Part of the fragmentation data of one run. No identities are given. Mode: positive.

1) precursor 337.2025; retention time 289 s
```
337.1975 [999];
335.1745 [469];
319.1418 [363];
258.1265 [335];
290.2873 [315];
215.0193 [306];
179.0395 [301];
135.0810 [296];
197.0744 [296];
318.2039 [296];
228.1056 [287];
95.0850 [277];
162.9071 [272];
241.1055 [272];
247.0503 [272];
321.1609 [268];
212.0268 [263];
125.0995 [258];
245.1489 [253];
301.1357 [249];
193.1298 [244];
195.1430 [244];
251.1935 [244];
93.0851 [239];
151.1112 [239];
243.0532 [229];
277.1706 [229];
313.3764 [225]
```

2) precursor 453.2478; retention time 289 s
```
453.2479 [999];
451.2636 [332];
451.3027 [292];
267.1310 [260];
418.2546 [195];
334.7003 [190];
433.3876 [182];
451.2770 [182];
367.1608 [179];
199.0041 [177];
313.1404 [177];
181.1173 [174];
253.1308 [174];
362.1102 [169];
99.0495 [166];
225.1068 [166];
283.1466 [163];
179.0821 [158];
324.1459 [158];
279.1256 [155];
371.2410 [155];
385.2325 [155];
123.1196 [153];
437.2993 [153];
211.0889 [145];
279.1721 [145];
398.1751 [145];
261.1634 [142]
```

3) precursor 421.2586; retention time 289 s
```
421.2575 [999];
419.2773 [232];
419.2463 [216];
119.0899 [191];
329.1672 [177];
250.0687 [157];
377.1041 [154];
311.1187 [138];
389.1564 [134];
123.0468 [131];
206.1562 [131];
263.1548 [131];
339.1204 [131];
293.2176 [129];
287.0379 [127];
156.0040 [124];
414.0890 [124];
324.1996 [122];
377.2664 [120];
388.2108 [120];
263.1208 [117];
337.1552 [115];
97.0983 [113];
182.1016 [113];
372.1657 [113];
109.1029 [110];
95.0870 [108];
259.1571 [108]
```

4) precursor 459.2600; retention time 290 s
```
253.1491 [999];
147.0266 [720];
327.1951 [669];
227.1331 [640];
281.2076 [629];
267.1538 [620];
316.1835 [610];
185.1328 [600];
155.0683 [590];
144.1044 [580];
125.0940 [570];
328.1317 [570];
333.2201 [570];
167.1125 [550];
200.1118 [550];
349.2442 [539];
151.1087 [530];
421.2719 [530];
429.2008 [530];
238.1418 [519];
247.0659 [519];
269.1516 [519];
323.1577 [519];
217.1461 [500];
223.1582 [500];
369.0738 [500];
409.1428 [500];
441.2437 [500]
```

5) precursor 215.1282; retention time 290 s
```
170.0974 [999];
105.0552 [966];
107.0588 [616];
123.0667 [541];
118.9619 [483];
197.1528 [475];
133.9362 [433];
97.9888 [408];
111.1183 [400];
151.0770 [333];
199.1081 [316];
137.0520 [283];
208.0582 [233]
```

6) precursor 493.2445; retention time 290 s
```
493.2451 [999];
491.3047 [273];
491.2410 [170];
275.1302 [128];
345.1541 [110];
477.7086 [107];
91.0582 [102];
232.1150 [101];
305.1033 [101];
158.1116 [99];
456.2622 [99];
231.0549 [98];
331.1792 [96];
185.0544 [95];
249.1544 [95];
276.1115 [91];
211.1238 [90];
474.2914 [90];
459.2300 [88];
485.2274 [88];
239.1504 [87];
264.1858 [85];
323.1865 [85];
249.1036 [84];
294.0260 [84];
203.1017 [82];
251.1310 [82];
353.2428 [82]
```

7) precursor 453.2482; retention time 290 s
```
451.2587 [999];
453.2500 [630];
435.3581 [228];
201.1493 [208];
137.0636 [205];
163.0800 [205];
183.1021 [205];
193.1189 [205];
427.7757 [205];
295.1635 [198];
243.1527 [194];
223.0899 [191];
167.1281 [188];
177.1618 [188];
396.2437 [188];
167.1100 [184];
263.1614 [184];
361.1378 [181];
279.2322 [178];
165.0889 [174];
161.0961 [168];
149.0924 [164];
261.1474 [164];
280.2341 [164];
316.0988 [164];
381.1305 [164];
180.1144 [161];
303.1008 [161]
```

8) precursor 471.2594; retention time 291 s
```
453.2489 [999];
227.1309 [994];
163.1097 [781];
209.1208 [559];
454.2510 [430];
469.2388 [430];
400.1954 [342];
108.0888 [336];
231.0428 [336];
245.1526 [336];
468.2917 [336];
171.1043 [321];
291.1528 [316];
455.2339 [310];
81.0350 [305];
375.1590 [305];
99.0397 [300];
256.1798 [295];
451.3400 [295];
224.0928 [285];
278.9795 [280];
126.0631 [269];
189.1048 [269];
230.1543 [269];
285.1395 [269];
304.1169 [269];
437.3495 [269];
169.0866 [264]
```

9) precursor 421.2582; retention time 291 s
```
421.2589 [999];
419.2440 [386];
401.2474 [271];
331.2252 [232];
257.0279 [199];
259.1476 [193];
335.9651 [176];
387.2118 [176];
217.1609 [171];
276.1148 [171];
323.7879 [171];
383.2143 [165];
121.1052 [162];
169.0245 [160];
183.0941 [151];
369.1926 [151];
377.0580 [151];
256.1129 [143];
347.1907 [143];
418.1572 [143];
237.1081 [140];
403.2988 [140];
149.1337 [137];
299.1534 [137];
415.2159 [137];
402.2683 [134];
232.9344 [131];
147.1208 [129]
```

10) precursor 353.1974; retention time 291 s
```
353.1936 [999];
121.1008 [385];
167.1075 [296];
308.2889 [204];
208.1385 [198];
233.1045 [198];
153.0502 [195];
288.9023 [195];
107.0876 [192];
351.2089 [192];
214.9260 [175];
221.1146 [172];
240.2257 [172];
351.1438 [169];
189.1111 [161];
292.1725 [152];
337.2395 [149];
335.2141 [146];
83.0468 [144];
171.1007 [135];
245.1491 [135];
351.2361 [135];
317.1754 [132];
351.1688 [132];
168.1252 [129];
225.0890 [129];
259.2405 [129];
293.1769 [129]
```

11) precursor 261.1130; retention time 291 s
```
261.1164 [999];
228.1268 [466];
216.1796 [425];
199.0688 [378];
163.0851 [358];
221.0819 [331];
123.0844 [310];
186.0629 [297];
191.0832 [290];
231.1185 [257];
244.1592 [250];
115.9637 [236];
219.0390 [203];
236.7313 [95];
237.8319 [88];
240.9697 [40]
```

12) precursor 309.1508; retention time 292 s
```
309.1479 [999];
235.0733 [238];
118.0713 [129];
267.0989 [116];
137.0600 [101];
143.0480 [98];
162.0665 [97];
185.0954 [91];
249.1121 [90];
147.0798 [90];
157.0662 [85];
291.1906 [84];
253.0769 [81];
133.0676 [78];
249.1320 [78];
255.1071 [78];
201.0955 [68];
131.0520 [60];
282.1227 [59];
159.1096 [58];
230.2507 [58];
99.0522 [57];
237.0772 [57];
161.0659 [55];
215.1085 [55];
227.0634 [54];
121.0657 [54];
297.1565 [53]
```

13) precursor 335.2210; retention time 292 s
```
335.2191 [999];
301.1080 [168];
224.1283 [104];
93.0736 [103];
307.1679 [103];
167.1408 [100];
317.2156 [100];
215.1301 [94];
221.0108 [94];
141.0673 [91];
109.0634 [88];
333.1703 [88];
311.1256 [85];
135.1133 [83];
332.7043 [83];
333.1978 [83];
318.2307 [82];
215.1097 [80];
279.2818 [79];
332.2072 [77];
201.1435 [76];
254.1926 [76];
121.0263 [74];
227.1447 [74];
167.1047 [73];
231.0910 [73];
279.2367 [71];
326.1626 [71]
```

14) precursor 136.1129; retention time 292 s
```
136.1130 [999];
121.0898 [104];
117.9632 [93]
```

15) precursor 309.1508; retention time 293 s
```
309.1491 [999];
162.0674 [163];
235.0799 [143];
291.1984 [106];
256.1061 [104];
267.0960 [97];
277.1214 [86];
149.0921 [77];
119.0876 [76];
147.0782 [75];
215.1066 [73];
231.1241 [72];
161.0585 [70];
187.0736 [70];
117.0711 [69];
299.1529 [69];
123.0418 [68];
245.0988 [68];
152.0642 [64];
250.1723 [64];
116.9773 [63];
137.0627 [63];
160.0517 [63];
288.1446 [63];
99.0494 [61];
112.0789 [61];
293.2138 [61];
169.0681 [60]
```

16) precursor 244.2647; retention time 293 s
```
244.2636 [999];
207.1368 [171];
213.0769 [171];
110.0674 [146];
217.0784 [144];
192.0635 [139];
167.1772 [136];
202.9964 [126];
201.0643 [121];
205.0032 [114];
161.0933 [109];
127.1108 [107];
194.0905 [107];
195.1789 [104];
192.0939 [99];
222.0414 [87];
185.1380 [72];
189.1647 [42]
```

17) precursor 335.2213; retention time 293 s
```
335.2199 [999];
139.0534 [223];
293.1389 [212];
267.1340 [197];
228.1384 [185];
85.0316 [179];
179.0713 [167];
277.1902 [165];
253.1717 [162];
245.1424 [159];
298.1623 [156];
173.0035 [144];
301.0902 [144];
223.0866 [141];
235.0986 [141];
307.1468 [141];
333.1725 [141];
139.1708 [138];
214.1473 [135];
251.2437 [129];
299.2114 [129];
258.1166 [126];
137.1310 [123];
121.8860 [118];
201.1010 [118];
300.1657 [118];
121.1050 [112];
177.0529 [106]
```

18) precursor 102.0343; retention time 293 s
```
88.0243 [999];
79.0177 [681];
91.0281 [568];
97.0303 [544];
100.0323 [278];
88.1166 [161];
98.0359 [157];
84.9582 [106];
97.0943 [31]
```

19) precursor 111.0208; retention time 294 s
```
97.0283 [999];
97.0061 [887];
88.0213 [691];
90.0041 [672];
100.0163 [616];
101.0100 [570];
102.0287 [570];
99.0118 [541];
97.9906 [532];
101.8880 [233];
105.9127 [233];
109.0176 [159]
```

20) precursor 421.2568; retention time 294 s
```
421.2574 [999];
419.2319 [599];
263.0802 [444];
273.1592 [372];
321.1685 [361];
93.0696 [355];
345.0759 [350];
217.0755 [344];
257.1870 [339];
245.0708 [333];
141.9692 [328];
399.1841 [328];
405.1788 [328];
239.1539 [322];
415.1706 [322];
139.0745 [316];
123.0820 [311];
300.0830 [311];
266.8771 [305];
224.1639 [300];
275.2024 [300];
246.1375 [294];
249.1535 [289];
361.2166 [289];
383.1022 [289];
135.0785 [283];
248.0865 [283];
262.9737 [283]
```

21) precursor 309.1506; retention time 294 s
```
309.1508 [999];
291.1955 [316];
291.1489 [248];
137.0602 [245];
107.0874 [213];
307.2074 [210];
286.1683 [203];
181.1037 [200];
133.1012 [187];
217.1459 [184];
279.0920 [184];
293.2070 [184];
130.0399 [180];
200.1482 [180];
245.1954 [180];
301.1009 [177];
236.0806 [174];
101.0580 [171];
161.0503 [171];
209.0810 [171];
193.0605 [168];
235.0772 [168];
257.1135 [168];
268.1596 [168];
157.0695 [164];
163.0721 [164];
240.0680 [164];
133.0644 [161]
```

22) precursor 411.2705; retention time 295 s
```
411.2684 [999];
409.2458 [766];
167.1046 [509];
339.1786 [423];
227.1344 [405];
291.1217 [405];
382.3430 [405];
209.1091 [392];
269.1218 [392];
298.2070 [392];
191.0829 [368];
251.1207 [368];
344.2039 [368];
124.0820 [362];
209.1846 [362];
403.1942 [362];
95.0868 [349];
256.1539 [343];
394.2647 [337];
171.1357 [331];
183.1368 [331];
223.0895 [331];
368.9434 [331];
159.0813 [325];
232.0569 [325];
119.0854 [319];
233.1679 [319];
254.9608 [313]
```

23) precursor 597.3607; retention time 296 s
```
597.3595 [999];
595.3364 [225];
117.0909 [159];
391.2079 [148];
333.1505 [109];
81.0689 [99];
89.0606 [99];
291.2171 [99];
581.2919 [98];
458.7386 [97];
594.4398 [95];
123.0863 [92];
227.0665 [90];
247.1656 [87];
288.2931 [85];
372.1421 [85];
345.2088 [84];
479.2529 [82];
549.3871 [82];
175.1329 [80];
233.1769 [80];
492.3640 [80];
125.0971 [78];
251.1395 [78];
350.1852 [78];
521.2777 [78];
250.1439 [77];
163.1076 [75]
```

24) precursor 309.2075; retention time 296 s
```
309.2061 [999];
267.0937 [539];
187.0791 [378];
113.0967 [331];
189.1236 [326];
125.0993 [321];
221.1022 [316];
157.0869 [310];
204.1036 [310];
162.0687 [305];
213.1146 [305];
260.1412 [305];
299.1527 [305];
307.1431 [305];
209.1384 [300];
235.0740 [295];
91.0588 [290];
153.1656 [290];
290.1071 [290];
275.1959 [285];
137.0603 [280];
139.1143 [280];
171.1018 [280];
129.0523 [274];
153.0646 [274];
123.0797 [264];
170.0996 [264];
236.1028 [264]
```

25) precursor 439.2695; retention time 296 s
```
437.2487 [999];
125.0956 [796];
285.1242 [734];
437.2879 [725];
217.0930 [672];
255.1292 [663];
108.0741 [645];
157.0670 [592];
149.1334 [566];
395.8983 [566];
408.2610 [548];
434.7345 [548];
166.1276 [539];
216.1176 [539];
78.0881 [530];
137.1286 [522];
195.0676 [522];
353.0775 [513];
201.1263 [504];
205.0800 [504];
413.0684 [504];
377.2271 [495];
135.1178 [486];
367.1449 [486];
83.0828 [477];
131.0882 [477];
171.1030 [477];
239.1345 [477]
```

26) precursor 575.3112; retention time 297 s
```
557.2920 [999];
227.1296 [939];
213.1101 [888];
387.1989 [757];
401.2162 [656];
575.3151 [590];
415.2338 [519];
171.0994 [479];
361.1967 [474];
573.3239 [434];
401.2273 [424];
531.3041 [389];
573.2946 [358];
175.0750 [353];
340.2095 [353];
366.2229 [353];
369.1839 [348];
555.3605 [338];
189.0689 [328];
267.1177 [328];
357.1920 [328];
572.3059 [328];
559.3448 [323];
143.1074 [318];
539.2795 [318];
199.0939 [313];
463.2598 [313];
559.7638 [313]
```

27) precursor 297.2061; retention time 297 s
```
297.2077 [999];
237.0909 [453];
295.3135 [318];
257.2540 [313];
244.0593 [308];
253.0609 [308];
194.1155 [303];
239.1623 [294];
217.0931 [285];
239.2393 [285];
163.1102 [280];
165.1270 [280];
195.1428 [280];
105.0663 [275];
279.1371 [275];
134.0650 [271];
279.1960 [266];
131.0860 [261];
143.1050 [261];
212.1223 [261];
267.1503 [261];
261.1277 [257];
261.2231 [252];
232.1116 [243];
97.1022 [238];
167.1046 [238];
240.2500 [238];
167.1406 [233]
```

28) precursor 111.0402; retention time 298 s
```
97.0335 [999];
88.0232 [814];
99.0118 [801];
81.9061 [777];
87.0011 [691];
90.0098 [629];
100.0101 [555];
79.0903 [333];
91.0456 [296];
91.0931 [271];
99.8712 [197]
```

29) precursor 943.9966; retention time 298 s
```
943.9940 [999];
743.3439 [597];
935.7980 [547];
682.2015 [484];
325.0886 [478];
462.1040 [421];
202.0957 [402];
503.3369 [402];
288.2967 [390];
415.1707 [383];
566.2758 [377];
343.1783 [364];
492.9740 [364];
409.2068 [352];
526.9916 [352];
712.7157 [352];
265.1405 [346];
433.2173 [339];
145.0951 [333];
341.1388 [333];
503.2208 [333];
549.2429 [327];
662.4225 [327];
720.3123 [327];
334.2086 [320];
587.3346 [320];
182.0504 [314];
363.0800 [314]
```

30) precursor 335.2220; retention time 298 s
```
335.2253 [999];
205.0895 [452];
333.1768 [452];
307.1642 [417];
289.1454 [410];
135.1155 [397];
151.0817 [397];
316.2575 [397];
105.0705 [390];
306.1710 [390];
319.1913 [383];
107.0628 [349];
333.3215 [349];
304.0435 [335];
139.1051 [329];
302.3766 [329];
173.1213 [322];
107.0854 [315];
163.1128 [301];
237.1169 [301];
281.1005 [294];
235.1810 [287];
299.2080 [287];
97.1022 [274];
237.0924 [267];
236.0883 [260];
245.0583 [260];
277.9993 [260]
```

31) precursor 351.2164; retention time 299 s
```
351.2135 [999];
349.1964 [283];
349.2321 [207];
211.1251 [180];
309.1906 [175];
241.0682 [171];
163.1153 [166];
318.7328 [163];
210.1183 [151];
171.1473 [149];
228.0784 [146];
331.1377 [144];
334.2487 [144];
165.1193 [141];
242.9754 [139];
85.0298 [136];
263.1965 [136];
277.0742 [136];
170.1178 [132];
175.1435 [124];
211.0656 [122];
259.2017 [122];
153.1411 [119];
229.0984 [117];
224.1580 [115];
249.1441 [115];
265.1762 [115];
217.1283 [112]
```

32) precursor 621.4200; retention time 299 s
```
621.4178 [999];
619.3757 [322];
619.3102 [196];
619.2671 [194];
359.2109 [184];
397.2119 [177];
603.3284 [175];
395.2137 [172];
209.1012 [167];
230.2445 [155];
487.1584 [153];
173.0637 [150];
187.1147 [150];
339.1641 [150];
586.2175 [148];
129.0659 [143];
193.1352 [143];
153.0967 [138];
285.1928 [138];
535.3118 [138];
243.1398 [136];
320.2268 [136];
358.2422 [136];
519.2897 [136];
207.0600 [133];
251.1239 [133];
340.1214 [133];
349.1472 [133]
```

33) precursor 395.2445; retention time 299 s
```
395.2393 [999];
393.2611 [511];
309.1731 [439];
385.6971 [383];
377.2075 [361];
181.0876 [333];
217.0755 [328];
257.1902 [328];
279.2108 [328];
185.0487 [322];
329.2102 [322];
393.2735 [322];
227.0606 [316];
335.2099 [316];
281.1005 [311];
361.2422 [311];
198.1233 [305];
393.3169 [294];
393.3998 [294];
184.1455 [289];
192.1463 [283];
299.1563 [278];
321.2569 [278];
373.1527 [272];
293.0878 [261];
379.2362 [250];
393.2198 [250];
283.0927 [244]
```

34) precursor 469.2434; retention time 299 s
```
469.2390 [999];
211.0714 [350];
293.1491 [331];
467.2753 [331];
160.0719 [318];
85.0628 [313];
239.1254 [309];
137.1357 [304];
211.0945 [304];
80.0240 [299];
227.1259 [290];
467.2505 [276];
244.2739 [267];
109.0633 [262];
125.0994 [262];
206.1075 [262];
135.0392 [258];
295.1400 [258];
461.1804 [258];
350.2003 [253];
410.3147 [249];
263.1222 [244];
416.1810 [244];
281.1372 [239];
282.1860 [239];
271.1172 [235];
165.1270 [230];
325.1532 [230]
```

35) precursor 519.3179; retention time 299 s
```
517.3143 [999];
345.2053 [558];
208.1353 [464];
333.1704 [458];
127.1153 [417];
181.1171 [405];
284.7023 [405];
153.0229 [399];
129.0885 [394];
515.7222 [394];
395.9936 [382];
503.2565 [370];
159.1215 [364];
191.9753 [364];
237.1139 [359];
297.2524 [353];
133.1081 [347];
510.7896 [347];
221.1616 [329];
150.1267 [323];
189.1264 [323];
441.2698 [323];
467.3123 [323];
183.1449 [317];
333.3433 [317];
149.0982 [311];
135.1178 [306];
172.1172 [306]
```

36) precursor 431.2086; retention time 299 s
```
297.1313 [999];
133.0660 [730];
107.9646 [385];
415.1959 [385];
398.2025 [365];
388.1029 [360];
386.2406 [345];
429.2502 [340];
151.0817 [330];
265.0952 [325];
275.1232 [314];
84.9564 [309];
352.6590 [309];
298.1658 [304];
122.0992 [289];
107.0854 [284];
163.1077 [279];
298.1344 [269];
185.0649 [259];
266.2045 [259];
277.0908 [259];
413.2022 [259];
149.0605 [254];
233.0845 [254];
161.0958 [238];
197.1161 [238];
398.3535 [238];
155.0631 [233]
```

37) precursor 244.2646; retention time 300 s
```
244.2640 [999];
151.1160 [168];
197.1572 [154];
215.0542 [92];
149.0946 [86];
97.0826 [85];
187.0004 [85];
241.0868 [85];
156.0934 [79];
226.2516 [76];
86.1013 [75];
109.1026 [72];
214.0950 [70];
133.1013 [59];
198.1626 [59];
152.1207 [56];
200.2412 [55];
137.0612 [54];
179.0021 [46];
227.1927 [46];
199.0349 [45];
179.1086 [44]
```

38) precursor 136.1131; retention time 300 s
```
136.1114 [999];
121.0919 [156];
75.0512 [19]
```

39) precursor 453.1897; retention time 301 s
```
453.1906 [999];
451.2675 [549];
109.0655 [300];
433.2755 [292];
183.1019 [265];
393.2974 [254];
335.2283 [250];
175.0988 [246];
123.0820 [238];
181.1172 [238];
362.2122 [238];
368.1909 [234];
389.2072 [234];
171.1370 [230];
451.2159 [227];
435.3070 [215];
166.1003 [211];
283.1732 [211];
151.1136 [207];
311.1852 [204];
337.1002 [200];
363.2887 [200];
406.2854 [200];
195.1012 [196];
315.6952 [196];
102.0649 [192];
167.0738 [192];
215.0717 [192]
```

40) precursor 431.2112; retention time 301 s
```
133.0656 [999];
429.1917 [496];
297.1268 [478];
95.0850 [452];
406.1852 [427];
384.2408 [402];
243.1337 [390];
307.1679 [383];
410.1859 [383];
279.1221 [364];
97.1002 [358];
386.6711 [358];
148.0830 [352];
291.1485 [352];
350.2005 [352];
422.1545 [346];
365.2297 [333];
422.6658 [333];
126.1009 [327];
243.1027 [327];
276.9584 [327];
328.1460 [327];
259.1537 [320];
322.2494 [320];
171.0875 [314];
277.1274 [314];
395.2416 [314];
227.1207 [302]
```

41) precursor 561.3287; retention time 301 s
```
543.3197 [999];
561.3353 [887];
171.1016 [754];
373.2203 [750];
401.2160 [733];
525.3050 [589];
355.2103 [547];
559.2755 [480];
415.2330 [459];
383.1987 [442];
402.2246 [442];
125.0949 [421];
559.3159 [414];
387.2294 [389];
227.1277 [368];
245.1392 [368];
157.0863 [337];
544.3223 [333];
388.2400 [315];
369.2274 [305];
157.1096 [287];
247.1785 [273];
111.0825 [270];
349.1995 [256];
232.1390 [252];
143.1099 [249];
275.1547 [249];
239.1305 [245]
```

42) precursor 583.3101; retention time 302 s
```
583.3091 [999];
581.2978 [238];
581.3527 [142];
133.0898 [114];
395.2028 [103];
335.1847 [99];
476.2434 [99];
525.2802 [99];
179.1513 [96];
380.2254 [94];
95.0832 [92];
455.7518 [90];
123.0401 [89];
161.1389 [86];
125.1106 [85];
179.1034 [85];
427.2362 [85];
563.3129 [85];
169.0890 [83];
150.1000 [81];
239.1256 [81];
287.1221 [78];
257.0691 [77];
411.2912 [77];
431.2027 [77];
234.1233 [75];
351.2330 [75];
357.1622 [75]
```

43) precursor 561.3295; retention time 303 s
```
561.3358 [999];
373.2209 [410];
245.1407 [384];
227.1296 [354];
525.3019 [347];
401.2151 [301];
543.3105 [298];
559.3311 [294];
497.2870 [284];
402.2259 [258];
413.2609 [258];
544.3235 [245];
545.3578 [245];
300.1518 [241];
501.2860 [225];
509.2746 [225];
277.1834 [215];
237.1535 [212];
387.2314 [212];
479.2747 [208];
189.1198 [202];
215.0948 [202];
322.1562 [202];
125.0927 [199];
369.2245 [199];
518.9880 [199];
157.0818 [195];
221.1171 [195]
```

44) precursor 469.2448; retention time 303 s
```
469.2420 [999];
201.0952 [372];
467.2625 [310];
128.9709 [282];
184.0590 [254];
189.9346 [247];
217.0901 [230];
221.0815 [230];
121.0611 [223];
124.0465 [205];
166.0642 [202];
183.1028 [202];
323.1500 [202];
451.3146 [202];
95.0868 [181];
277.1834 [178];
384.9194 [178];
435.2824 [178];
451.2333 [178];
461.2827 [178];
263.1931 [174];
289.1487 [171];
93.0696 [167];
192.1076 [167];
225.1064 [167];
299.2044 [167];
467.1615 [167];
301.1076 [164]
```

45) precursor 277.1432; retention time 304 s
```
277.1406 [999];
175.1144 [316];
190.1348 [285];
221.0282 [246];
226.0988 [246];
275.2650 [242];
254.1478 [238];
256.1123 [238];
163.0796 [229];
112.9549 [225];
223.1845 [225];
232.0265 [216];
263.1027 [208];
200.9908 [203];
193.1461 [199];
260.2182 [199];
275.2055 [195];
241.1514 [190];
204.1832 [182];
217.1194 [182];
203.9359 [177];
259.9614 [143];
263.0575 [99];
233.1404 [65];
211.2042 [61]
```

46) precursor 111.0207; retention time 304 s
```
100.0123 [999];
88.0250 [757];
109.0353 [745];
98.0077 [733];
79.0159 [390];
109.0173 [390];
99.0098 [301];
100.0322 [290];
99.0414 [260];
101.8819 [160];
100.0900 [148];
108.8991 [142];
99.9208 [130];
100.1398 [130];
95.9075 [35]
```

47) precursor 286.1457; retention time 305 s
```
286.1439 [999];
268.2630 [826];
267.1910 [785];
105.0725 [673];
95.0868 [662];
151.1501 [642];
267.1468 [642];
246.0842 [632];
240.1049 [622];
249.1784 [591];
264.0979 [591];
138.1045 [571];
143.0502 [560];
233.1981 [560];
245.0706 [550];
211.0799 [540];
171.1081 [520];
183.1179 [520];
109.0653 [510];
113.0671 [489];
230.2383 [489];
261.0375 [479];
215.1853 [449];
243.2079 [438];
253.2159 [428];
201.0570 [418];
149.1333 [398];
135.0437 [326]
```

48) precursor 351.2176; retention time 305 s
```
351.2147 [999];
349.1956 [559];
147.1157 [241];
221.1081 [228];
215.0948 [225];
152.1181 [215];
349.6602 [211];
250.0589 [205];
170.0840 [195];
331.1556 [192];
343.1633 [185];
328.1492 [176];
229.0741 [172];
264.1917 [172];
335.2133 [172];
239.1252 [169];
308.1729 [169];
135.0854 [166];
309.1694 [166];
97.1001 [163];
322.1526 [160];
127.1062 [156];
309.1309 [156];
295.2004 [153];
225.1153 [150];
238.1046 [150];
263.2576 [150];
349.3105 [150]
```

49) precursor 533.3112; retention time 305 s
```
533.3112 [999];
531.3740 [749];
245.1376 [599];
429.7444 [535];
531.2893 [535];
233.1908 [528];
435.3082 [514];
194.9342 [500];
124.0819 [464];
422.2072 [464];
139.1519 [442];
189.1181 [442];
491.1635 [442];
340.1211 [435];
389.2461 [435];
184.1130 [428];
531.2294 [428];
244.1648 [421];
319.2266 [421];
531.3199 [421];
191.1488 [407];
351.2511 [407];
115.1056 [400];
520.7416 [400];
143.1097 [392];
205.1228 [392];
216.1469 [392];
405.2226 [392]
```

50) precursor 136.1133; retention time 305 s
```
136.1136 [999];
82.0683 [88];
81.0689 [77];
117.9565 [70]
```

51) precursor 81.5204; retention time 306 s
```
79.0195 [999]
```

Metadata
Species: Homo sapiens
Mass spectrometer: maXis
Study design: Molecular traces left on hands and phones were sampled from volunteers, repeated 4 months after a first collection. The study asks how stable personal skin and lifestyle chemistry is on hands and phones over time.
Sample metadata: material: phone surface swab; time: 4 months after first collection (Time2); extract: ethanol-water (1:1); method: maXis Impact, ESI positive
Study: Trace detection 10 volunteers 4 months later Time2
